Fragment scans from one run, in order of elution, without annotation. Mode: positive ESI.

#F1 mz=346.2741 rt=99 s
{98.9853, 31%}  {115.1218, 7%}  {174.9940, 14%}  {176.9901, 10%}  {196.0343, 4%}  {198.0210, 6%}  {214.0521, 9%}  {242.0159, 6%}  {250.9970, 12%}  {252.9986, 23%}  {258.0292, 3%}  {284.0252, 11%}  {286.0040, 4%}  {302.0307, 22%}  {328.2658, 3%}  {329.0049, 77%}  {329.0841, 10%}  {346.2748, 100%}

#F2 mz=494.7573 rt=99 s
{88.1193, 25%}  {104.1058, 47%}  {184.0783, 44%}  {256.2870, 10%}  {256.3051, 10%}  {283.1663, 44%}  {375.1877, 67%}  {421.2380, 54%}  {458.3558, 56%}  {459.3640, 14%}  {477.3928, 29%}  {478.3184, 100%}

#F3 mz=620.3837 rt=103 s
{104.1080, 10%}  {162.9441, 3%}  {184.0731, 21%}  {321.2095, 4%}  {441.2070, 3%}  {445.2009, 7%}  {457.2002, 15%}  {501.2276, 8%}  {504.2751, 21%}  {560.2992, 42%}  {585.4465, 2%}  {620.3900, 100%}

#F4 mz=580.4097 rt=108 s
{184.0727, 12%}  {504.3441, 6%}  {522.3560, 100%}  {580.4091, 23%}

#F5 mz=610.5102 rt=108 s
{184.0724, 5%}  {279.2320, 10%}  {389.3398, 9%}  {403.3561, 7%}  {435.3475, 10%}  {463.3439, 4%}  {522.3525, 7%}  {523.3601, 26%}  {539.4485, 9%}  {557.4566, 49%}  {575.4680, 100%}  {593.4761, 72%}  {610.5066, 31%}

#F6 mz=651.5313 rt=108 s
{59.0630, 15%}  {184.0700, 7%}  {185.0779, 1%}  {325.2075, 3%}  {349.2126, 9%}  {522.3456, 1%}  {550.3661, 2%}  {591.3248, 4%}  {633.4212, 2%}  {651.5302, 100%}

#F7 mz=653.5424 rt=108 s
{59.0625, 14%}  {184.0744, 6%}  {185.0787, 1%}  {325.2019, 1%}  {349.2113, 8%}  {510.3622, 1%}  {513.3510, 2%}  {515.3800, 3%}  {515.3990, 5%}  {522.3529, 12%}  {533.2192, 1%}  {545.3282, 2%}  {593.3215, 3%}  {593.3996, 3%}  {595.3765, 5%}  {635.3990, 8%}  {635.4991, 4%}  {653.5474, 100%}

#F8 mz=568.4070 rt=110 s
{184.0736, 15%}  {492.3443, 5%}  {510.3553, 100%}  {568.4085, 14%}

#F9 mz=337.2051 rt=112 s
{122.9745, 5%}  {156.9808, 5%}  {170.9926, 14%}  {185.0090, 8%}  {199.0274, 5%}  {225.0397, 7%}  {236.1413, 6%}  {250.2332, 5%}  {254.1525, 8%}  {279.0892, 13%}  {295.2046, 4%}  {319.1950, 100%}  {320.2923, 19%}  {335.1493, 6%}

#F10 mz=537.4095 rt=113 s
{319.1910, 5%}  {417.1395, 3%}  {477.1843, 68%}  {477.3909, 3%}  {501.3938, 6%}  {502.3994, 16%}  {519.4034, 8%}  {520.2746, 5%}  {520.4140, 13%}  {537.4139, 100%}

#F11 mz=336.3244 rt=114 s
{55.0590, 6%}  {81.0737, 7%}  {84.0804, 4%}  {89.0626, 11%}  {95.0861, 5%}  {97.0971, 4%}  {109.1030, 4%}  {133.1024, 6%}  {151.0958, 18%}  {151.1139, 4%}  {165.1277, 6%}  {219.2082, 4%}  {235.1639, 6%}  {294.1460, 10%}  {301.2916, 11%}  {319.2850, 100%}  {336.3249, 84%}

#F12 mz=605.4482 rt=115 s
{88.1128, 6%}  {325.2116, 100%}  {532.3366, 4%}  {547.4580, 4%}  {588.4421, 9%}

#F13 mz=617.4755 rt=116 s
{473.2676, 6%}  {498.1556, 1%}  {518.2562, 1%}  {532.3354, 16%}  {557.3383, 1%}  {558.1602, 4%}  {558.1838, 1%}  {599.4656, 5%}  {599.4844, 1%}  {617.4711, 100%}

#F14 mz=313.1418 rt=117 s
{59.0648, 4%}  {91.0555, 84%}  {121.0313, 8%}  {149.0241, 100%}  {205.0886, 32%}  {313.1433, 28%}

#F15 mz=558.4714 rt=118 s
{189.1644, 10%}  {207.1730, 16%}  {225.1870, 29%}  {243.1961, 11%}  {245.2282, 13%}  {261.2055, 33%}  {263.2366, 25%}  {281.2473, 100%}  {299.2589, 26%}  {317.2695, 51%}  {417.2976, 22%}  {469.4038, 9%}  {487.4112, 12%}  {499.2822, 9%}  {505.4256, 94%}  {523.4349, 75%}  {541.4471, 55%}  {558.4643, 52%}

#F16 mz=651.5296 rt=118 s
{59.0621, 8%}  {124.9984, 1%}  {184.0729, 19%}  {185.0758, 4%}  {474.2669, 1%}  {532.3383, 1%}  {564.4163, 1%}  {591.3079, 1%}  {591.3781, 3%}  {651.5309, 100%}

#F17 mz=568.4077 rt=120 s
{184.0731, 11%}  {492.3432, 7%}  {510.3549, 100%}  {568.4072, 15%}

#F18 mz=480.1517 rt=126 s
{149.0447, 10%}  {167.0557, 5%}  {207.0322, 40%}  {223.0637, 70%}  {265.0187, 6%}  {266.9991, 12%}  {281.0510, 100%}  {297.0825, 48%}  {341.0174, 5%}  {355.0701, 33%}  {371.1018, 40%}  {429.0872, 4%}  {445.1208, 15%}  {463.1303, 46%}  {480.1572, 16%}

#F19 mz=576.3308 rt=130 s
{119.0862, 15%}  {133.0643, 3%}  {235.1414, 3%}  {263.1276, 11%}  {307.1190, 4%}  {397.2022, 6%}  {411.1740, 5%}  {412.1729, 4%}  {456.1632, 3%}  {462.3652, 3%}  {516.2740, 2%}  {516.3428, 3%}  {518.3467, 3%}  {531.2705, 34%}  {544.4081, 3%}  {558.4605, 15%}  {559.3570, 3%}  {576.3329, 100%}

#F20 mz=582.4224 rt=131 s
{184.0727, 35%}  {506.3597, 5%}  {524.3708, 100%}  {582.4237, 20%}

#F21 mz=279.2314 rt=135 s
{88.1123, 6%}  {98.9764, 100%}  {149.0233, 85%}  {158.9961, 55%}  {159.0331, 67%}  {173.0529, 5%}  {201.0458, 56%}  {205.0866, 12%}  {219.0167, 8%}  {219.0515, 21%}  {219.0903, 17%}  {279.2292, 33%}

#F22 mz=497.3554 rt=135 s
{184.0701, 6%}  {377.1964, 54%}  {437.2053, 4%}  {437.2425, 3%}  {437.2736, 4%}  {441.2138, 2%}  {443.3878, 6%}  {461.3931, 4%}  {479.3252, 7%}  {497.3548, 100%}

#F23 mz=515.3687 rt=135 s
{135.1168, 1%}  {247.1666, 20%}  {263.1585, 1%}  {265.1779, 21%}  {273.1829, 12%}  {291.1908, 6%}  {295.1977, 1%}  {411.1550, 1%}  {411.1965, 1%}  {453.2008, 2%}  {453.3600, 1%}  {455.2237, 1%}  {462.3886, 5%}  {480.3941, 1%}  {498.4425, 2%}  {513.7310, 7%}  {515.3669, 100%}

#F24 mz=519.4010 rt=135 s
{195.1022, 1%}  {239.1652, 5%}  {263.2593, 1%}  {295.1993, 3%}  {301.2126, 2%}  {303.2335, 2%}  {321.2293, 2%}  {355.2623, 1%}  {369.2805, 1%}  {389.3352, 2%}  {459.1988, 12%}  {460.2476, 4%}  {465.3656, 3%}  {483.3841, 6%}  {501.3973, 9%}  {502.4081, 1%}  {517.7306, 1%}  {519.4009, 100%}

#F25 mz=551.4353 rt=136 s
{59.0641, 7%}  {184.0735, 13%}  {185.0759, 10%}  {295.1945, 91%}  {533.4462, 6%}  {551.4427, 100%}

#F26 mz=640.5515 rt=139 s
{263.2367, 1%}  {279.2323, 6%}  {297.2448, 1%}  {315.2548, 2%}  {391.3539, 1%}  {405.3796, 2%}  {435.3476, 1%}  {447.3965, 1%}  {524.3730, 3%}  {525.3625, 2%}  {546.3470, 2%}  {559.4660, 7%}  {577.4792, 21%}  {580.2976, 2%}  {595.4698, 2%}  {595.4978, 4%}  {640.5503, 100%}

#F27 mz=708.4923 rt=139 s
{184.0732, 17%}  {602.3035, 4%}  {648.3019, 4%}  {650.4379, 100%}

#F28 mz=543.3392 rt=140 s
{104.1081, 7%}  {162.9490, 2%}  {236.9810, 1%}  {240.0972, 1%}  {316.9482, 2%}  {341.3033, 2%}  {341.3181, 1%}  {395.1804, 2%}  {447.2133, 3%}  {459.2296, 3%}  {483.1913, 1%}  {484.2600, 2%}  {506.2914, 4%}  {506.3467, 2%}  {506.3669, 8%}  {513.8094, 7%}  {524.3782, 2%}  {543.3438, 100%}

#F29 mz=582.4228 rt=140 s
{184.0731, 10%}  {506.3604, 8%}  {524.3704, 100%}  {582.4241, 13%}

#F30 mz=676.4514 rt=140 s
{184.0725, 20%}  {557.1669, 5%}  {616.1765, 100%}  {676.4532, 80%}

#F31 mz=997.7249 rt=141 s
{487.2751, 4%}  {488.2825, 5%}  {546.3518, 100%}  {547.3558, 85%}  {548.3468, 5%}  {548.3774, 4%}  {616.1746, 6%}  {997.7197, 35%}

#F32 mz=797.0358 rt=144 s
{184.0731, 6%}  {487.2801, 18%}  {506.3586, 7%}  {524.3705, 75%}  {546.3528, 100%}  {547.3569, 4%}  {797.0365, 49%}

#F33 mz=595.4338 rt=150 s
{279.2305, 3%}  {316.1993, 4%}  {375.3592, 1%}  {391.3578, 3%}  {405.3695, 4%}  {435.3454, 4%}  {463.3705, 1%}  {523.4571, 1%}  {541.4592, 2%}  {542.4568, 2%}  {559.4722, 13%}  {560.4719, 11%}  {577.4804, 27%}  {578.4857, 4%}  {595.4306, 100%}

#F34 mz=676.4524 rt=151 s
{184.0731, 18%}  {616.1749, 100%}  {676.4531, 82%}

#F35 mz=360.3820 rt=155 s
{88.1122, 5%}  {105.0353, 23%}  {163.0753, 100%}  {268.2956, 8%}  {300.0116, 4%}  {307.1821, 5%}  {343.1022, 6%}  {343.1564, 29%}

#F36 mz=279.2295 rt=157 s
{88.1124, 19%}  {98.9760, 100%}  {149.0227, 60%}  {158.9964, 57%}  {159.0326, 68%}  {173.0521, 6%}  {201.0455, 36%}  {205.0860, 6%}  {219.0139, 9%}  {219.0545, 21%}  {219.0900, 16%}  {279.2300, 19%}

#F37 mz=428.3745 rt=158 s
{59.0628, 4%}  {84.0831, 5%}  {88.1144, 100%}  {100.1116, 18%}  {102.1296, 59%}  {271.1494, 5%}  {309.2080, 32%}  {310.2138, 5%}  {341.2113, 10%}  {361.3006, 51%}  {365.3405, 11%}  {368.2521, 44%}  {383.2327, 22%}  {383.3342, 42%}  {392.2413, 17%}  {393.3460, 34%}  {411.3566, 17%}

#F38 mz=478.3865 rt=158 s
{88.1126, 100%}  {346.3054, 11%}  {418.1906, 19%}  {443.3467, 4%}  {461.2721, 4%}  {461.3720, 13%}  {478.3843, 75%}

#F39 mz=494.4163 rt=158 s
{102.1285, 5%}  {184.0689, 5%}  {291.2273, 5%}  {305.2422, 5%}  {413.3716, 11%}  {421.2452, 7%}  {423.3512, 6%}  {431.3755, 8%}  {431.3959, 11%}  {441.3829, 29%}  {459.3854, 57%}  {477.3899, 100%}  {494.4179, 59%}

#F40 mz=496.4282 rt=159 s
{104.1080, 8%}  {133.0856, 5%}  {184.0726, 57%}  {283.1738, 19%}  {355.3100, 5%}  {393.2861, 7%}  {417.3597, 6%}  {430.2222, 6%}  {443.3863, 25%}  {452.3544, 6%}  {452.3719, 30%}  {461.3893, 18%}  {478.3146, 11%}  {478.3250, 9%}  {478.4083, 6%}  {479.3744, 9%}  {479.3999, 19%}  {496.4209, 100%}

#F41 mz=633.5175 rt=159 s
{59.0634, 14%}  {353.1992, 2%}  {355.2163, 8%}  {498.1303, 2%}  {537.3239, 1%}  {570.3564, 2%}  {573.3251, 1%}  {598.4473, 1%}  {615.1457, 1%}  {615.4100, 1%}  {615.4528, 1%}  {616.1753, 2%}  {631.4105, 2%}  {633.5146, 100%}

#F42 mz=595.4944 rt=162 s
{185.1201, 4%}  {279.2297, 12%}  {280.2294, 8%}  {297.2459, 6%}  {319.1935, 17%}  {375.3655, 5%}  {391.3500, 7%}  {405.3702, 15%}  {435.3556, 4%}  {508.3734, 10%}  {535.3674, 25%}  {542.4598, 18%}  {559.4678, 32%}  {560.4724, 100%}  {577.4163, 5%}  {577.4797, 58%}  {578.4821, 45%}  {595.4894, 90%}

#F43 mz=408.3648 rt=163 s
{89.0584, 7%}  {113.1304, 5%}  {133.0839, 8%}  {149.0239, 82%}  {167.0339, 18%}  {195.1212, 26%}  {279.1580, 14%}  {348.2360, 11%}  {363.2823, 5%}  {391.2831, 100%}  {391.3388, 90%}  {408.3633, 52%}

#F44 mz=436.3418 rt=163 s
{84.0783, 7%}  {88.1106, 13%}  {149.0244, 60%}  {167.0352, 18%}  {261.1391, 9%}  {261.1577, 3%}  {271.9704, 5%}  {279.1509, 10%}  {353.1993, 5%}  {391.2875, 65%}  {391.3151, 11%}  {391.3394, 5%}  {395.2898, 8%}  {419.3761, 12%}  {436.3386, 100%}

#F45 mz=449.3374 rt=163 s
{59.0636, 100%}  {279.1750, 4%}  {364.3106, 9%}  {403.3504, 20%}  {407.2275, 5%}  {414.3418, 5%}

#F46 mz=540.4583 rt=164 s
{184.0735, 9%}  {185.0771, 7%}  {189.1609, 5%}  {225.1809, 6%}  {237.1802, 7%}  {251.1989, 5%}  {327.2041, 5%}  {441.3940, 6%}  {459.4247, 6%}  {469.3994, 19%}  {487.4110, 34%}  {495.4129, 6%}  {505.4254, 100%}  {522.3696, 6%}  {522.4009, 5%}  {523.4305, 54%}  {540.4576, 53%}

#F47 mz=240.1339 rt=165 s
{85.0418, 29%}  {127.0858, 58%}  {138.9597, 4%}  {149.0255, 5%}  {155.1123, 3%}  {157.9765, 3%}  {180.9749, 3%}  {195.1246, 7%}  {198.0869, 10%}  {198.1250, 3%}  {223.1122, 9%}  {240.1349, 100%}

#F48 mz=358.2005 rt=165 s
{87.0452, 6%}  {152.0609, 4%}  {256.9604, 9%}  {298.2736, 13%}  {313.1432, 11%}  {341.0920, 100%}  {358.2027, 15%}

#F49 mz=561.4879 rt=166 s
{104.1049, 1%}  {319.2246, 2%}  {319.2511, 1%}  {321.2679, 2%}  {356.3198, 2%}  {403.2535, 1%}  {405.3746, 3%}  {501.2821, 8%}  {502.2931, 21%}  {525.4631, 4%}  {543.3710, 8%}  {543.4702, 19%}  {543.5621, 3%}  {561.4860, 100%}

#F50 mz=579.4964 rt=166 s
{59.0640, 6%}  {123.1142, 2%}  {167.1488, 2%}  {173.1318, 2%}  {279.2241, 2%}  {293.2466, 2%}  {405.3778, 2%}  {449.3664, 2%}  {519.2479, 2%}  {525.4833, 4%}  {543.4809, 17%}  {561.4541, 6%}  {561.4874, 39%}  {579.4926, 100%}

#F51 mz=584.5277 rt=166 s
{88.0746, 9%}  {88.1130, 100%}  {233.1993, 19%}  {251.1972, 13%}  {279.2218, 8%}  {295.2239, 11%}  {297.2389, 8%}  {371.2393, 12%}  {416.3566, 14%}  {497.2768, 24%}  {513.4542, 31%}  {531.4524, 53%}  {539.2485, 11%}  {548.3654, 11%}  {549.4427, 52%}  {549.4669, 16%}  {567.4326, 31%}  {567.4711, 41%}

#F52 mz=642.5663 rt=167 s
{245.2243, 4%}  {263.2351, 6%}  {281.2464, 20%}  {299.2589, 6%}  {317.2661, 12%}  {326.3044, 2%}  {361.2256, 2%}  {362.2369, 3%}  {522.3867, 2%}  {561.4894, 1%}  {579.4911, 2%}  {597.5139, 1%}  {625.4866, 4%}  {642.5613, 100%}

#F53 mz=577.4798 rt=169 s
{245.2223, 4%}  {391.3591, 3%}  {405.3649, 7%}  {429.3647, 3%}  {447.3183, 4%}  {477.3929, 3%}  {523.4360, 5%}  {523.4512, 3%}  {541.4460, 3%}  {541.4650, 14%}  {545.4234, 3%}  {559.4684, 57%}  {577.4784, 100%}

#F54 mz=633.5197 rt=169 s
{59.0643, 10%}  {241.0738, 1%}  {319.2036, 1%}  {335.1861, 1%}  {337.2015, 1%}  {353.1993, 4%}  {355.1955, 1%}  {355.2224, 2%}  {498.1457, 1%}  {513.3210, 1%}  {571.1646, 1%}  {571.1840, 1%}  {573.3430, 1%}  {575.4150, 1%}  {597.4370, 2%}  {616.1520, 2%}  {633.5135, 100%}

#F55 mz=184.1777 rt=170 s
{82.9979, 100%}  {84.0839, 97%}  {101.0057, 46%}  {101.1060, 67%}  {101.9530, 46%}  {124.0243, 34%}  {125.1136, 25%}  {127.0948, 26%}  {142.1029, 9%}  {142.1374, 36%}

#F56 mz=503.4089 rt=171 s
{59.0615, 2%}  {59.0771, 1%}  {88.1126, 2%}  {183.1165, 1%}  {205.1818, 2%}  {223.1859, 8%}  {248.1572, 2%}  {323.2278, 13%}  {333.2811, 3%}  {383.2493, 11%}  {420.2332, 8%}  {421.3232, 3%}  {443.3819, 3%}  {446.2590, 4%}  {467.3804, 3%}  {467.3984, 2%}  {485.3913, 4%}  {503.4073, 100%}

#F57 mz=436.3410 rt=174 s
{57.0712, 3%}  {84.0922, 3%}  {88.1159, 6%}  {147.1130, 3%}  {149.0225, 47%}  {167.0253, 3%}  {167.0342, 13%}  {279.1554, 11%}  {295.1757, 3%}  {335.2256, 7%}  {391.2846, 66%}  {391.3430, 3%}  {394.2409, 3%}  {401.3389, 10%}  {418.3101, 5%}  {436.3372, 100%}

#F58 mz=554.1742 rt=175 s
{207.0322, 11%}  {223.0630, 27%}  {266.9988, 21%}  {281.0506, 23%}  {297.0819, 5%}  {355.0699, 73%}  {371.1010, 100%}  {519.1362, 5%}  {537.1469, 9%}  {554.1754, 27%}

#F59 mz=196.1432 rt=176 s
{55.9486, 7%}  {69.9595, 9%}  {71.9415, 26%}  {112.0538, 23%}  {112.0857, 7%}  {113.9512, 91%}  {154.1075, 43%}  {154.9773, 100%}  {196.1429, 57%}

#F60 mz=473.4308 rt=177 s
{88.1130, 100%}  {473.4276, 92%}

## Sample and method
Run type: pooled QC
Method: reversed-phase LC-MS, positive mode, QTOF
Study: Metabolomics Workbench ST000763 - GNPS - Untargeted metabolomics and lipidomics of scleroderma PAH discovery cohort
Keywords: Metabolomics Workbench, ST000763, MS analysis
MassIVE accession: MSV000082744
